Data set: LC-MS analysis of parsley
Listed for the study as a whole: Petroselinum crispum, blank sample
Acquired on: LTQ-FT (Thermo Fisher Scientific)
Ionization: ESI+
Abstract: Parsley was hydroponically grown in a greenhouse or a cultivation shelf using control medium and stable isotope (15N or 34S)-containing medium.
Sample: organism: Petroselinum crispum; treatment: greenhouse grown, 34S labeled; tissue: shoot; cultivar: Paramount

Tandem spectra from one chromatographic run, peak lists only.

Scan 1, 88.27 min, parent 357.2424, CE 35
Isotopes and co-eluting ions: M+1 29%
mz,intensity
339.3191,999
191.0025,975
259.1932,502
273.2010,325
257.2092,255
241.1923,226
205.1852,174
149.1174,146
151.0138,144
301.0746,109
177.1259,108
296.3591,94
283.1619,83
109.0025,80
233.1674,78
175.0051,73
160.9984,68
275.1891,65

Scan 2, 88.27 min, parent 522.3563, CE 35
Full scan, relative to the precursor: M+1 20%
mz,intensity
184.0204,999
504.3508,676
337.2867,47

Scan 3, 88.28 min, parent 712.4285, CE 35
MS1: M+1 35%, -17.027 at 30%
mz,intensity
515.3599,999
600.5128,350
599.5943,331
307.2386,182
694.8029,131
533.0654,112
283.2055,75
532.3141,74
694.0931,50
570.4763,47
323.3694,45

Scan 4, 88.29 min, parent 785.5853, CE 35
mz,intensity
644.6551,999
643.9334,370
767.7059,178
388.3467,154
504.5144,57
576.3452,56
619.6967,56
749.2646,53
687.8037,49
520.8810,47

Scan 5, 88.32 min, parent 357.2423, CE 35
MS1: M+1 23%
mz,intensity
259.2130,999
191.1117,976
339.3711,865
273.1248,459
257.2589,374
241.2301,219
301.1731,197
151.0657,159
177.0683,159
205.0536,153
207.1876,151
149.0822,146
161.0946,86
283.0109,82
233.0361,76
275.1061,73
175.0416,69
221.1883,63

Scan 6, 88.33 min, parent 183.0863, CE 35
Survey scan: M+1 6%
mz,intensity
164.9819,999
146.9821,643
128.9705,111
68.9867,40

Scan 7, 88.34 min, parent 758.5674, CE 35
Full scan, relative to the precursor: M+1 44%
mz,intensity
461.3638,999
740.2910,980
573.4660,942
722.6894,822
449.7820,771
561.4421,659
525.6708,572
698.4285,564
479.3171,555
617.4665,452
410.8686,421
596.5711,386
669.6135,360
709.2516,358
590.4682,353
464.9809,350
288.0430,340
502.3385,318

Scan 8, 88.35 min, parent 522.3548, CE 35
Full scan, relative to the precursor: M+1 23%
mz,intensity
184.0743,999
504.3375,688
337.3779,65

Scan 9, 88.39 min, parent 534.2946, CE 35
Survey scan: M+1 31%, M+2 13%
mz,intensity
426.9387,999
237.1348,573
280.9796,326
209.0233,276
308.9955,212
165.0537,209
220.9096,180
426.2576,172
424.7448,149
177.0309,134
265.0316,121
252.9454,117
206.9321,110
296.7246,97
516.4097,87
384.7578,73
408.8010,71
325.1395,68

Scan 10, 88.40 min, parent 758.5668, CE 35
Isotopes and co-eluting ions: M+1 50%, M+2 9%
mz,intensity
461.3502,999
547.4118,552
529.4348,507
556.1719,453
740.0320,404
647.1387,402
502.4799,369
281.0543,346
741.3084,320
573.5553,318
561.2814,315
667.4291,288
572.1553,267
637.4670,260
575.8135,246
509.2694,242
656.2416,226
458.2319,223

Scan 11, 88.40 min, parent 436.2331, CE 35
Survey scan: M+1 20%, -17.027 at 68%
mz,intensity
419.2788,999
417.6645,794
401.2984,565
337.3302,147
377.3710,132
426.7670,123
370.1916,118
208.9466,114
378.2836,109
287.0402,98
161.1855,96
391.0577,96
346.9913,95
405.0536,78
199.1848,75
394.6651,72
233.1562,69
358.6577,61

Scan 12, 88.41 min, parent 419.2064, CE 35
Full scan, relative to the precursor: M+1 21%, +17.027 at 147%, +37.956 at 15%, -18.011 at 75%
mz,intensity
401.3303,999
335.1509,691
255.1390,264
230.9698,258
317.3022,190
400.4674,164
328.7931,143
151.0432,141
229.0999,119
355.3047,101
332.2761,99
315.3398,98
345.1409,85
271.1663,80
402.3018,75
169.1052,74
243.1649,74
207.1704,70

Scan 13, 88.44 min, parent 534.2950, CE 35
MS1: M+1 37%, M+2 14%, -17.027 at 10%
mz,intensity
426.9208,999
237.0758,590
208.9764,306
280.9536,278
424.8160,207
165.0286,198
221.0288,196
308.9600,164
265.0593,142
324.8237,116
296.9259,116
252.9236,97
207.0573,91
177.0519,76
368.8794,73
456.6611,55
294.7642,51
409.0714,50

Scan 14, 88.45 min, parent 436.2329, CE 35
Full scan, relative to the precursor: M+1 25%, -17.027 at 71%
mz,intensity
419.1620,999
418.4574,592
401.2509,356
417.3690,103
390.1123,102
295.9839,80
263.1437,51
297.1568,41

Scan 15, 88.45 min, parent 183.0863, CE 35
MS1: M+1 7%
mz,intensity
165.0512,999
146.9520,633
128.9714,113

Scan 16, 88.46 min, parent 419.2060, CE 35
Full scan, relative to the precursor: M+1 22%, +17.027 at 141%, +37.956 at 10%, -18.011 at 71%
mz,intensity
335.2732,999
401.4289,897
150.9908,806
230.9866,759
255.1770,326
168.8588,252
261.2281,180
317.2290,165
375.3941,162
287.1812,137
356.4109,130
249.1639,125
281.1742,106
390.1334,91
307.2935,88
383.3296,87
269.0597,87
321.3771,81

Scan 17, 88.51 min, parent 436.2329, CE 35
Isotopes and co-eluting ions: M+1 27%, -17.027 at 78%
mz,intensity
419.0433,999
418.3367,389
401.1668,294
417.6896,167
376.9617,74
290.3286,66
362.1483,53
378.4225,50
251.1036,49
183.9071,40

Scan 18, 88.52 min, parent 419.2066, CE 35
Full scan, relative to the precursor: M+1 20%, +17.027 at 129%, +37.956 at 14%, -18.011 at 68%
mz,intensity
401.3351,999
231.0818,713
335.1472,670
150.9473,367
169.0258,170
345.2891,161
400.3940,160
254.9567,153
315.1439,140
317.3138,107
373.3117,95
189.1240,93
358.3260,85
307.3655,84
281.1053,84
218.2035,82
236.0643,81
365.2607,78

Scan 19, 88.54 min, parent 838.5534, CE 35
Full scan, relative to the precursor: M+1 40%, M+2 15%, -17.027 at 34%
mz,intensity
313.2839,999
541.3193,931
575.5791,873
337.2448,388
565.3674,345
803.6645,129
821.3564,120
803.0620,77
577.4675,68
331.0230,65
593.6298,49
533.6413,46
315.1035,42
263.1618,40

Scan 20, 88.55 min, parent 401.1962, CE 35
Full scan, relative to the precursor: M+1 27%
mz,intensity
383.0595,999
317.0526,530
313.1650,524
155.0397,503
168.9178,468
355.1966,425
243.1494,366
331.0927,323
339.2690,312
229.1974,311
215.1447,298
303.1374,297
225.1696,286
211.1425,264
263.1089,259
255.2372,255
141.0211,249
283.3182,239

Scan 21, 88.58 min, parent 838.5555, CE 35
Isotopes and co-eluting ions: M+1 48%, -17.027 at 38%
mz,intensity
313.3276,999
575.5053,981
541.3125,569
337.2921,546
565.3481,324
821.2803,211
803.1803,189
539.4271,74
785.4396,66
467.3862,56
803.8444,55
543.2952,52
577.6528,48
558.4009,46
794.3444,44
331.2433,43

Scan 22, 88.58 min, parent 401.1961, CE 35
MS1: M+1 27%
mz,intensity
383.0938,999
313.2803,646
155.1150,513
317.1665,484
355.2032,457
243.1823,429
331.2507,399
339.2105,397
283.2423,359
169.0801,354
303.1653,347
229.1678,341
215.1071,327
141.0409,318
225.1083,284
211.2372,233
263.1060,220
152.8305,213

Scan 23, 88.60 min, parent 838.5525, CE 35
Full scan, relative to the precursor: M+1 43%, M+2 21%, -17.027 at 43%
mz,intensity
541.1878,999
575.5408,998
565.3208,465
337.2769,411
803.3879,276
821.3218,144
577.4807,127
609.9604,56
539.7762,44
593.4748,43
820.1430,42

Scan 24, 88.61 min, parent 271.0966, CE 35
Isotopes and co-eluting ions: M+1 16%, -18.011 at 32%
mz,intensity
203.0591,999

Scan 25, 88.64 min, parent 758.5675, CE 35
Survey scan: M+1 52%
mz,intensity
511.7046,999
741.1868,900
597.2955,898
567.2930,853
615.4312,633
403.0965,612
280.9965,609
515.3075,467
699.3810,466
370.1139,454
461.2474,444
369.4471,420
473.3120,414
702.0963,407
542.2508,390
377.2032,388
309.2614,375
655.3514,368

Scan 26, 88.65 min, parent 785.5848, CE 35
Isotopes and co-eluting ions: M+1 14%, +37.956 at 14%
mz,intensity
644.6843,999
643.9820,253
388.2550,117
387.2777,60
742.2006,47
623.2767,45
767.2786,41

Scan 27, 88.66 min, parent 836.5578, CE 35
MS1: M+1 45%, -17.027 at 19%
mz,intensity
313.2856,999
575.4854,920
539.2650,656
337.2551,374
563.3943,336
819.3383,168
801.2829,126
263.1727,76
452.9680,67
593.8198,60
465.1064,59
783.1232,53
583.8230,52
610.1605,45
724.5164,42

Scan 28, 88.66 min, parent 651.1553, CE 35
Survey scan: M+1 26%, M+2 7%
mz,intensity
271.1492,999
519.1851,723
565.1217,58
433.0839,54

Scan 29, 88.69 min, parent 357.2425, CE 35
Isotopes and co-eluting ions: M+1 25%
mz,intensity
339.4122,999
259.1073,827
191.0656,494
338.3920,306
273.1755,299
257.1730,207
151.1389,182
204.9738,165
241.2711,162
221.1945,99
321.3585,98
149.1037,96
177.0877,90
239.2202,87
301.1655,81
275.2327,78
315.9409,72
207.1568,67

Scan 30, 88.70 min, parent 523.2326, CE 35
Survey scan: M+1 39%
mz,intensity
504.4005,999
184.0178,994
505.2841,859
177.1792,320
463.3859,209
419.2701,157
477.3663,128
298.2273,99
210.9578,93
462.2346,90
467.3796,82
209.1924,80
465.3807,79
311.1733,78
491.1346,74
237.1868,73
395.3924,71
281.0363,70

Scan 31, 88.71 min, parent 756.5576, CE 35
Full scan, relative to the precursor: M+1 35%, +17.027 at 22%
mz,intensity
739.4970,999
738.3842,561
658.6215,494
500.3092,452
267.2601,355
514.5191,331
608.3361,320
493.4446,297
406.3033,295
721.1220,294
254.8625,280
454.2326,262
675.3886,262
349.9419,239
601.5362,238
580.4919,227
418.0604,193
464.4189,170

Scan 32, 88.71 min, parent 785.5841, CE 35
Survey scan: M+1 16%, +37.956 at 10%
mz,intensity
644.5104,999
388.2834,160
387.2753,98
687.8014,92
742.6177,81

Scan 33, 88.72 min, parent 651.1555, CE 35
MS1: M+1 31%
mz,intensity
271.0372,999
519.1928,617
565.1079,78

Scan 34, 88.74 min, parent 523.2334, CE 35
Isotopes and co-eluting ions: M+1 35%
mz,intensity
504.5853,999
184.0341,827
505.4231,707
477.2244,124
281.1167,124
279.3124,122
465.2432,116
341.0834,104
277.1517,74
447.2075,61
228.0212,60
391.3004,59
176.9841,58
315.2775,55
398.3724,51
269.1599,51
419.5090,49
211.0168,45

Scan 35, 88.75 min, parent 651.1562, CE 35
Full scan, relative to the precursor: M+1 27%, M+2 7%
mz,intensity
271.0304,999
519.0281,641
433.1186,54
565.0462,53

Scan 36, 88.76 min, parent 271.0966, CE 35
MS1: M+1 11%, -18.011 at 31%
mz,intensity
203.0370,999

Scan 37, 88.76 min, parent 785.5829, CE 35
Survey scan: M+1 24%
mz,intensity
644.6339,999
643.8444,481
387.3215,139
687.6805,102
388.3922,80
767.7050,78
742.6186,61
619.3740,51
502.4566,49
576.2364,49
623.4026,44
533.4980,42

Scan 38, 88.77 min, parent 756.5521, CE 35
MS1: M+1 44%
mz,intensity
420.3480,999
738.4483,936
594.6149,930
478.6555,784
672.3157,762
479.5090,726
305.1036,700
500.0809,675
710.6418,612
644.8195,565
614.7531,550
347.1933,550
351.3486,506
365.8234,505
668.7169,483
500.9233,443
744.4000,430
682.2732,422

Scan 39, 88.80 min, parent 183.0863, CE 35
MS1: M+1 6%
mz,intensity
164.9476,999
147.0168,626
128.9316,109

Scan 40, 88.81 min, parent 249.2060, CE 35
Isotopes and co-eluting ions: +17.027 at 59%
mz,intensity
173.0534,999
114.9204,293
117.0278,115
231.1170,109
100.9819,58
175.0125,56
122.0049,44

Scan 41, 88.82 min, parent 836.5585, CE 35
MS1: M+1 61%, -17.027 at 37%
mz,intensity
313.3307,999
575.4462,766
539.3018,711
563.2300,462
337.3755,335
801.3754,191
593.1147,99
465.3525,52
508.3682,43

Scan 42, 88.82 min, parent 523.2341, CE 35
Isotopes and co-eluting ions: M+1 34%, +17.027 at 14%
mz,intensity
505.4379,999
177.0000,711
338.2624,661
184.0804,647
504.3596,388
463.5461,364
329.2459,272
391.2897,263
465.3704,187
363.1946,177
486.5738,161
477.1306,159
482.2874,155
459.3840,152
299.0633,147
271.3237,136
405.4719,129
433.1976,127

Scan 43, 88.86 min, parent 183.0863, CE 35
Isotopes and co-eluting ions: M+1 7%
mz,intensity
165.0510,999
146.9825,661
128.9506,117
68.9851,41

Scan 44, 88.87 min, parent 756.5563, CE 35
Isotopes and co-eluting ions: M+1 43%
mz,intensity
377.4023,999
541.3907,972
644.5889,964
313.2437,850
542.3729,812
500.5978,791
587.4067,522
408.3606,511
441.1169,457
493.3422,456
496.4374,451
664.8968,444
707.3779,442
225.8488,404
533.3920,383
375.1523,368
269.2314,368
576.1856,350

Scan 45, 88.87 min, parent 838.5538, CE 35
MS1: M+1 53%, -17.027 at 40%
mz,intensity
576.2964,999
314.2919,562
541.6654,540
313.2461,508
337.2918,256
542.5299,255
566.3629,251
338.3045,245
804.4334,244
822.1854,185
565.2820,173
821.3046,118
593.3411,83
540.6979,73
795.2490,70
709.6882,67
467.3157,66
340.2292,62

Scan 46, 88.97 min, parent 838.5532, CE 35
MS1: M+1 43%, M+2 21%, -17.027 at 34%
mz,intensity
313.2975,999
575.5472,800
541.3225,769
565.2838,393
337.3137,365
803.4305,188
821.3531,103
577.4922,96
331.1996,88
263.2562,84
314.2316,65
593.3393,54

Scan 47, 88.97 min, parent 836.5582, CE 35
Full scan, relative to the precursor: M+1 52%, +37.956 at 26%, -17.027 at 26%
mz,intensity
313.2877,999
575.6408,675
539.2203,568
337.3764,391
563.3148,320
801.3031,132
818.4744,111
819.5101,87
783.5374,53
617.2074,48

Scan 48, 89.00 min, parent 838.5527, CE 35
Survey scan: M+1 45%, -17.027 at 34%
mz,intensity
313.3452,999
575.6681,634
541.3748,466
337.3243,333
565.2532,310
803.3674,152
575.0149,91
821.5544,62
577.5065,47

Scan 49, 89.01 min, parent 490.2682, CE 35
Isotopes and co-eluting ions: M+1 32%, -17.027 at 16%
mz,intensity
382.8230,999
472.4265,367
454.3822,138
455.0266,126
368.6594,121
473.2972,114
237.0627,112
381.1638,87
252.7167,86
471.3736,86
398.8293,83
165.0762,71
304.2872,50
412.8022,49
341.1873,48
364.8050,44

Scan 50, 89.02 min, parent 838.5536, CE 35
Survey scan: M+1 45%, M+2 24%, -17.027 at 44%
mz,intensity
313.3507,999
541.2109,871
575.5466,706
337.3448,495
565.3573,385
803.5905,171
263.3159,82
467.3538,57
767.2943,49
821.4520,46
539.3438,44
314.3336,42

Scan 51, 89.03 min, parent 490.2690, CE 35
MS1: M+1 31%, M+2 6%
mz,intensity
382.8854,999
472.8715,292
454.7996,231
237.1738,160
165.0428,147
252.9039,103
380.8657,86
472.0979,61
296.7086,53
412.7207,50
208.9759,50
280.8245,46
340.9764,44

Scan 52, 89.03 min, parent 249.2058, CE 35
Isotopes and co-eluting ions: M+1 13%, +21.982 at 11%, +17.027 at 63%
mz,intensity
172.9627,999
114.9674,235
231.0159,140
116.9959,118
174.9807,77
100.9616,57
122.0765,41

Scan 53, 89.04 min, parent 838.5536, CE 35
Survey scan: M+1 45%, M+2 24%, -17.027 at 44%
mz,intensity
576.4561,999
542.3600,882
313.1763,824
314.3030,658
337.3516,418
575.4962,274
804.5604,261
541.2822,259
821.8516,236
565.4923,221
566.3731,185
467.4601,88
345.2624,83
473.0477,79
793.5963,65
653.5910,62
786.4708,62
539.9194,58

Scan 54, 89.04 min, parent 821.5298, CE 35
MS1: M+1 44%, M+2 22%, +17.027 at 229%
mz,intensity
762.4355,999
761.8291,292
541.1858,213
803.5065,207
570.8289,188
543.2886,152
694.6612,131
609.3127,122
564.5820,121
623.2549,104
754.6393,101
777.6893,96
747.7422,90
522.4779,79
577.6422,75
403.1653,73
687.5588,68
750.3876,67

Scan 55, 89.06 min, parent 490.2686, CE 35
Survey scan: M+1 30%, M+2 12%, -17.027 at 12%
mz,intensity
383.0196,999
454.8468,275
380.7616,257
382.2358,182
237.0836,151
252.8702,125
471.4025,106
164.9826,106
324.9052,87
251.1798,82
208.8595,60
429.3343,58
340.8866,58
413.0077,55
364.8912,47
431.3341,42
446.9495,41

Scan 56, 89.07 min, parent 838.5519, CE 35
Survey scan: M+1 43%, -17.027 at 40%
mz,intensity
576.5292,999
314.3579,742
313.3308,678
804.6052,495
542.3152,451
541.2537,409
566.1747,277
575.6257,270
338.3546,255
565.3154,193
337.2567,192
339.3069,159
822.5256,131
467.2562,126
821.4570,108
491.0228,106
656.8912,90
785.7000,77

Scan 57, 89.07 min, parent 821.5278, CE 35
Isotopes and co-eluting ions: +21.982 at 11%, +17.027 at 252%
mz,intensity
762.4177,999
541.3672,357
777.5618,189
761.3535,188
335.9323,176
337.0901,142
651.4033,135
582.3359,119
669.5251,83
789.4562,80
477.4749,78
673.6762,77
543.8939,76
754.1673,70
251.1283,66
561.5672,63
535.3550,63
803.5883,62

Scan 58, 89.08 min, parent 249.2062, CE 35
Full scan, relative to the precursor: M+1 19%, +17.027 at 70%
mz,intensity
172.9518,999
114.8728,328
231.0060,168
116.9451,149
174.9665,83
121.9901,41

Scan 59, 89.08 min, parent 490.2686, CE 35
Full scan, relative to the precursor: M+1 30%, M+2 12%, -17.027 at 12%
mz,intensity
383.9132,999
382.8184,341
473.2570,341
455.8319,293
473.9202,146
238.2313,115
326.2328,109
164.8958,107
254.0897,101
433.2150,91
413.7793,90
340.7228,84
147.0000,68
252.8763,66
381.9691,66
430.1719,49
405.1673,43
381.1120,41

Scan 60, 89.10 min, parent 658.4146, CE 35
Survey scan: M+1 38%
mz,intensity
461.2959,999
605.3837,611
640.5265,382
517.4030,278
443.4487,142
623.3101,141
229.1704,115
587.5341,91
479.2991,83
307.2812,52
